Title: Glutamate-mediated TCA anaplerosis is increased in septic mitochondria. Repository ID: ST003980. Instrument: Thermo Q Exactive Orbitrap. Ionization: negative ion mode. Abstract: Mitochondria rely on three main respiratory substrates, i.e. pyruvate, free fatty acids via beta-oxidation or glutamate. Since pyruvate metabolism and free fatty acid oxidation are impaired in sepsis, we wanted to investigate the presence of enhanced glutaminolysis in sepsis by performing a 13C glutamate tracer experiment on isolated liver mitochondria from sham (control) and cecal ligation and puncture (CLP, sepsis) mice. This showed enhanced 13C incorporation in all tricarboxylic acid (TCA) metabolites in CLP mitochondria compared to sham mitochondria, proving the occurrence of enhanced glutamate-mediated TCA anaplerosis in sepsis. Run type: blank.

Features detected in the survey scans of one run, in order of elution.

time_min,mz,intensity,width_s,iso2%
23.05,280.968,1.9e5,6,-
23.06,395.073,2.6e5,7,-
23.06,282.949,1.7e5,117,-
23.07,390.287,2.9e5,15,-
23.07,296.185,1.7e5,90,-
23.10,86.061,3.3e5,30,-
23.14,370.280,1.7e5,12,-
23.15,276.191,2.2e5,35,-
23.16,352.248,3.6e5,16,-
23.17,229.145,2.5e5,20,-
23.18,226.182,2.2e5,11,-
23.19,191.156,4.1e5,13,-
23.20,274.203,7.0e5,14,-
23.20,369.277,5.6e5,14,-
23.20,214.052,2.0e5,16,-
23.20,419.341,1.9e5,10,-
23.21,142.124,5.6e5,20,-
23.25,182.083,2.9e5,10,-
23.27,261.135,2.4e5,11,-
23.28,119.035,1.9e5,23,-
23.30,261.172,2.2e5,16,-
23.31,209.130,2.2e6,9,-
23.31,185.130,4.1e5,11,-
23.36,185.119,7.2e5,15,-
23.37,228.161,2.8e6,8,-
23.37,284.224,6.5e5,15,-
23.41,249.125,3.1e5,6,-
23.44,231.115,4.9e5,6,-
23.44,119.035,2.1e5,10,-
23.45,258.136,6.2e5,8,-
23.45,159.106,2.1e5,17,-
23.45,141.020,1.5e5,18,-
23.46,285.256,4.9e5,78,-
23.46,214.146,2.6e5,13,-
23.48,226.218,1.8e5,15,-
23.49,210.078,1.6e5,8,-
23.50,500.417,8.9e5,16,-
23.51,378.280,2.0e5,16,-
23.51,386.312,1.9e5,13,-
23.54,499.413,3.1e6,16,-
23.54,375.280,3.1e6,15,30
23.54,385.308,8.5e5,15,-
23.54,443.351,5.0e5,14,-
23.54,402.299,3.3e5,13,-
23.54,343.261,2.4e5,11,-
23.54,485.398,1.9e5,15,-
23.54,187.135,1.8e5,8,-
23.57,224.130,3.9e5,15,-
23.57,693.590,1.6e5,6,-
23.60,282.172,1.6e5,12,-
23.61,169.087,2.8e5,10,-
23.61,252.161,1.5e5,11,-
23.62,228.125,1.0e6,7,-
23.62,272.188,1.5e5,20,-
23.64,552.440,6.1e5,6,-
23.64,270.136,1.5e5,8,-
23.65,376.137,5.1e5,6,-
23.65,394.223,2.0e5,8,-
23.66,168.990,3.9e6,3,-
23.66,294.133,1.7e6,6,-
23.66,73.030,1.5e6,5,-
23.67,200.130,4.5e5,15,-
23.69,173.119,5.1e5,6,-
23.73,353.282,2.2e6,9,-
23.74,127.077,3.3e5,15,-
23.74,337.251,1.7e5,7,-
23.77,201.114,1.1e6,27,-
23.77,245.140,6.0e5,14,-
23.77,270.172,3.2e5,12,-
23.77,256.156,2.1e5,9,-
23.77,283.117,1.5e5,8,-
23.78,128.108,2.9e6,2,-
23.78,244.986,8.8e5,7,-
23.78,180.990,8.0e5,8,-
23.79,159.106,1.5e5,16,-
23.80,141.014,1.6e5,33,-
23.81,226.137,2.3e5,9,-
23.84,170.119,1.1e6,9,-
23.84,227.143,5.4e5,8,-
23.84,254.141,4.0e5,9,-
23.84,386.256,3.1e5,8,-
23.84,388.272,2.9e5,8,-
23.84,126.093,2.2e5,8,-
23.84,457.330,1.9e5,8,-
23.84,280.154,1.7e5,8,-
23.85,566.456,5.1e5,9,-
23.85,296.188,3.6e5,6,-
23.85,311.123,3.1e5,8,-
23.85,624.533,2.8e5,8,-
23.85,352.175,2.7e5,8,-
23.85,260.151,2.0e5,10,-
23.85,97.030,1.9e5,9,-
23.85,385.272,1.8e5,9,-
23.85,284.104,1.6e5,9,-
23.85,557.284,1.6e5,6,-
23.86,390.152,1.5e6,8,-
23.86,475.281,1.1e6,6,-
23.86,453.299,7.9e5,5,-
23.86,436.221,5.3e5,9,-
23.86,584.466,2.3e5,8,-
23.87,472.156,2.7e5,8,-
23.87,325.178,1.6e5,9,-
23.87,455.314,1.5e5,9,-
23.88,408.238,5.8e5,9,-
23.88,226.154,2.6e5,10,-
23.89,346.095,1.5e5,8,-
23.90,226.156,1.7e5,7,-
23.91,226.152,7.0e5,8,-
23.92,299.027,3.5e5,9,-
23.92,281.188,2.4e5,9,-
23.94,428.315,1.9e5,12,-
23.97,197.119,4.0e5,9,-
23.97,141.081,1.9e5,14,-
23.97,225.162,1.7e5,10,-
24.00,293.138,8.7e5,13,-
24.00,375.141,1.6e5,13,-
24.01,97.066,3.7e5,14,-
24.01,129.092,3.1e5,26,-
24.01,163.004,2.4e5,9,-
24.03,509.362,2.1e5,9,-
24.03,223.146,2.0e5,10,-
24.05,194.156,8.2e5,9,-
24.06,318.185,3.4e5,8,40
24.06,442.319,2.1e5,8,-
24.07,241.107,3.1e6,14,-
24.07,342.230,6.9e5,8,-
24.07,99.045,2.6e5,16,-
24.09,71.050,2.8e5,13,-
24.10,85.030,2.7e6,14,-
24.10,213.141,3.3e5,14,-
24.10,211.130,3.1e5,13,-
24.10,238.146,2.0e5,18,-
24.11,185.119,7.4e5,13,-
24.11,469.031,2.1e5,110,-
24.13,230.987,1.0e6,6,-
24.13,294.983,2.6e5,7,-
24.13,139.080,2.5e5,6,-
24.13,211.141,2.1e5,5,-
24.17,215.130,8.1e5,8,-
24.17,276.128,2.8e5,6,-
24.18,182.156,1.9e5,8,-
24.20,227.166,7.5e5,22,-
24.21,196.098,1.7e6,7,-
24.21,256.156,2.0e5,10,-
24.23,243.172,1.1e6,13,-
24.23,168.140,1.8e5,10,-
24.26,375.280,8.9e5,15,39
24.26,499.413,5.3e5,13,-
24.26,207.151,4.3e5,13,-
24.28,353.282,8.8e5,9,-
24.29,266.177,2.0e6,8,-
24.29,200.166,4.6e5,8,-
24.29,282.172,2.8e5,9,-
24.29,385.308,2.0e5,19,-
24.29,388.272,1.9e5,10,-
24.30,231.115,3.9e5,7,-
24.30,264.138,3.6e5,9,-
24.30,443.351,2.9e5,12,-
24.30,204.104,2.3e5,6,-
24.30,274.167,1.9e5,11,-
24.31,249.125,4.2e5,7,-
24.31,200.946,2.4e5,60,-
24.32,455.314,1.5e5,10,-
24.33,343.261,2.2e6,11,-
24.34,283.240,6.9e5,12,-
24.34,319.217,2.0e5,13,-
24.34,339.266,1.6e5,8,-
24.36,355.261,1.0e6,11,-
24.36,212.166,9.9e5,12,-
24.36,221.083,2.1e5,12,-
24.37,295.240,2.7e5,11,-
24.38,227.130,1.1e6,8,-
24.38,215.130,8.4e5,8,-
24.39,237.112,2.3e5,6,-
24.42,300.255,2.9e6,10,-
24.42,358.261,4.5e5,9,-
24.43,292.193,3.5e5,41,-
24.43,214.146,2.6e5,21,-
24.44,241.107,3.0e6,44,-
24.44,87.009,3.8e5,307,-
24.47,216.161,1.9e6,13,-
24.47,267.047,1.7e5,83,-
24.48,269.089,1.2e6,122,-
24.49,373.272,2.2e5,10,-
24.50,387.027,8.0e5,171,-
24.51,263.013,4.9e5,61,-
24.53,182.156,1.9e5,10,-
24.54,110.976,3.5e6,137,-
24.54,181.010,2.6e5,76,-
24.55,217.145,8.2e5,8,-
24.56,242.177,1.5e6,9,-
24.57,206.119,3.3e5,10,-
24.58,141.020,1.7e5,20,-
24.59,170.155,1.1e6,9,-
24.59,324.144,8.5e5,8,-
24.60,129.092,6.0e5,9,-
24.60,198.151,2.2e5,9,-
24.60,466.353,2.0e5,9,-
24.60,406.147,1.8e5,9,-
24.61,448.267,9.7e5,8,-
24.61,682.647,2.6e5,9,-
24.61,258.172,2.0e5,13,-
24.62,494.336,5.5e5,9,-
24.62,241.145,4.1e5,23,-
24.62,513.429,2.8e5,7,-
24.62,591.510,2.4e5,6,-
24.62,220.099,1.8e5,12,-
24.62,380.249,1.5e5,9,-
24.63,569.528,3.1e5,5,-
24.63,285.257,2.5e5,6,-
24.63,443.387,2.1e5,12,-
24.64,208.135,9.4e5,10,-
24.64,224.166,2.6e5,19,-
24.64,446.387,2.5e5,9,-
24.64,352.248,2.0e5,9,-
24.64,114.093,2.0e5,33,-
24.65,144.103,5.2e5,14,-
24.65,297.219,4.5e5,9,-
24.65,284.267,3.0e5,10,-
24.65,223.083,3.0e5,60,-
24.65,328.178,2.1e5,8,-
24.66,300.219,1.7e5,11,-
24.66,311.082,1.6e5,9,-
24.68,241.157,5.0e5,8,-
24.68,238.109,1.8e5,9,-
24.69,353.282,1.1e6,10,-
24.70,300.255,3.0e6,9,-
24.70,223.096,7.3e5,9,-
24.70,169.124,4.4e5,9,-
24.70,382.259,1.7e5,9,-
24.71,305.099,1.6e5,9,-
24.72,142.124,1.4e6,11,-
24.72,274.203,1.3e6,10,-
24.72,223.146,6.4e5,6,-
24.72,155.119,2.7e5,13,-
24.72,428.315,2.6e5,10,-
24.72,250.159,1.5e5,7,-
24.73,244.156,4.8e5,20,-
24.77,214.182,3.1e6,110,-
24.77,246.982,2.0e5,60,-
24.78,298.203,4.9e5,8,-
24.81,183.140,1.6e5,8,-
24.82,228.161,1.1e6,7,-
24.82,209.068,1.0e6,122,-
24.82,345.017,5.8e5,62,-
24.82,433.358,2.9e5,34,-
24.82,315.230,2.6e5,13,-
24.82,427.020,1.9e5,110,-
24.82,303.006,1.8e5,56,-
24.83,185.130,6.6e5,8,-
24.83,230.987,2.7e5,6,-
24.83,383.222,1.6e5,31,-
24.85,173.119,3.0e5,6,-
24.85,351.266,1.7e5,6,-
24.85,297.183,1.6e5,9,-
24.86,229.156,2.8e5,5,-
24.87,472.156,7.4e5,13,-
24.87,274.105,4.2e5,14,-
24.87,430.145,2.5e5,5,-
24.87,490.242,2.4e5,16,-
24.87,330.131,2.2e5,12,-
24.87,434.179,2.0e5,10,-
24.88,408.238,1.2e6,10,-
24.88,352.175,8.9e5,8,-
24.88,266.177,7.8e5,12,-
24.88,284.104,6.4e5,7,-
24.88,624.533,4.4e5,18,-
24.88,386.256,3.9e5,7,-
24.88,262.122,3.4e5,7,-
24.88,573.279,3.0e5,7,-
24.88,510.393,1.7e5,7,-
24.88,457.330,1.7e5,10,-
24.88,455.314,1.6e5,12,-
24.89,436.221,9.7e5,9,-
24.89,566.456,5.7e5,10,-
24.89,657.372,2.0e5,7,-
24.89,601.310,1.7e5,5,-
24.89,443.314,1.5e5,7,-
24.90,182.155,1.6e6,8,-
24.90,294.133,1.2e6,9,-
24.90,126.129,8.7e5,7,-
24.90,155.033,8.6e5,10,-
24.90,311.123,7.6e5,8,-
24.90,376.137,3.4e5,12,-
24.90,264.161,2.8e5,7,-
24.90,595.230,2.2e5,7,-
24.90,806.414,2.1e5,8,-
24.90,338.159,1.9e5,8,-
24.90,388.272,1.6e5,10,-
24.90,80.493,1.5e5,4,-
24.91,557.284,2.1e6,7,5
24.91,973.540,1.4e6,6,16
24.91,227.143,5.6e5,7,-
24.91,346.095,4.1e5,10,-
24.91,639.286,2.5e5,9,-
24.91,286.101,2.4e5,7,-
24.91,381.241,2.4e5,6,-
24.92,322.164,6.5e5,9,-
24.92,493.330,2.3e5,6,-
24.92,822.408,1.7e5,6,-
24.93,110.976,3.7e6,7,-
24.93,124.041,1.2e6,2,-
24.93,391.155,7.9e5,12,-
24.93,296.188,3.6e5,9,-
24.93,99.009,2.7e5,3,-
24.93,280.154,1.9e5,9,-
24.93,497.263,1.7e5,7,-
24.93,533.239,1.7e5,4,-
24.94,437.304,1.8e6,7,-
24.94,211.148,1.0e6,3,-
24.94,310.153,1.6e5,8,-
24.95,210.145,2.2e6,6,-
24.95,128.108,1.1e6,8,-
24.95,210.143,5.8e5,10,-
24.95,210.141,5.0e5,5,-
24.95,210.162,3.4e5,5,-
24.95,489.296,2.1e5,6,-
24.95,473.159,1.8e5,14,-
24.96,124.041,1.5e6,7,-
24.96,246.127,4.4e5,10,-
24.96,166.088,2.8e5,11,-
24.96,295.136,1.5e5,8,-
24.97,258.172,4.6e5,6,-
24.97,138.056,2.0e5,11,-
24.97,459.285,1.6e5,7,-
24.98,248.124,1.8e5,10,-
24.98,282.133,1.5e5,5,-
24.99,211.148,1.5e6,6,-
24.99,152.072,5.6e5,10,-
24.99,245.140,1.8e5,11,-
24.99,139.064,1.7e5,5,-
24.99,283.175,1.6e5,13,-
24.99,192.140,1.5e5,18,-
25.00,292.154,1.7e6,8,-
25.01,281.138,1.7e5,9,-
25.02,110.976,3.7e6,3,-
25.02,210.156,2.3e6,5,-
25.02,199.135,2.0e6,10,-
25.02,154.088,7.3e5,12,-
25.02,200.130,7.1e5,7,-
25.02,210.161,4.5e5,3,-
25.02,231.161,1.6e5,7,-
25.03,96.960,1.3e6,404,-
25.03,244.156,7.2e5,8,-
25.03,210.159,5.0e5,13,-
25.03,223.096,1.5e5,12,-
25.04,301.178,2.2e5,10,-
25.05,366.264,4.0e5,23,-
25.05,159.101,2.3e5,5,-
25.07,210.156,1.4e6,11,-
25.07,226.152,1.7e5,4,-
25.08,127.015,1.9e6,216,-
25.08,230.987,1.7e5,7,-
25.08,139.077,2.9e6,42,-
25.09,282.172,9.0e5,13,-
25.15,314.198,2.1e5,19,-
25.16,280.984,4.8e5,6,-
25.16,574.388,2.3e5,6,-
25.16,344.980,2.0e5,6,-
25.17,347.235,1.4e6,8,-
25.17,291.008,1.9e5,139,-
25.18,318.100,2.5e5,6,-
25.20,312.183,5.8e5,7,-
25.20,201.150,1.5e5,8,-
25.21,141.020,1.5e5,6,-
25.22,203.129,2.2e5,19,-
25.25,142.124,1.1e6,8,-
25.25,200.166,9.4e5,8,-
25.25,415.319,2.0e5,11,-
25.26,353.282,1.2e6,8,-
25.26,373.272,2.6e5,7,-
25.26,267.209,2.0e5,9,-
25.28,227.091,4.0e5,172,-
25.29,285.256,2.9e5,105,-
25.31,296.188,3.7e5,17,-
25.31,469.031,2.0e5,138,-
25.32,225.162,1.9e5,12,-
25.34,227.130,5.0e5,9,-
25.34,284.188,2.7e5,9,-
25.35,324.180,4.6e5,7,-
25.35,264.159,3.4e5,6,-
25.35,325.214,1.5e5,9,-
25.35,184.135,1.5e5,9,-
25.37,237.162,3.3e5,9,-
25.37,283.240,3.0e5,9,-
25.37,343.261,7.1e5,9,-
25.38,229.145,3.4e6,6,-
25.38,296.188,4.7e5,12,-
25.38,325.175,2.9e5,6,-
25.39,323.110,5.4e5,159,-
25.40,243.172,3.0e6,8,-
25.40,305.024,1.7e6,169,-
25.40,138.093,4.0e5,7,-
25.42,254.177,2.8e5,9,-
25.43,165.979,1.2e6,7,-
25.43,393.202,1.7e5,7,-
25.44,268.193,6.4e5,10,-
25.44,334.020,4.1e5,6,-
25.44,373.272,3.8e5,8,-
25.45,298.203,3.6e6,7,-
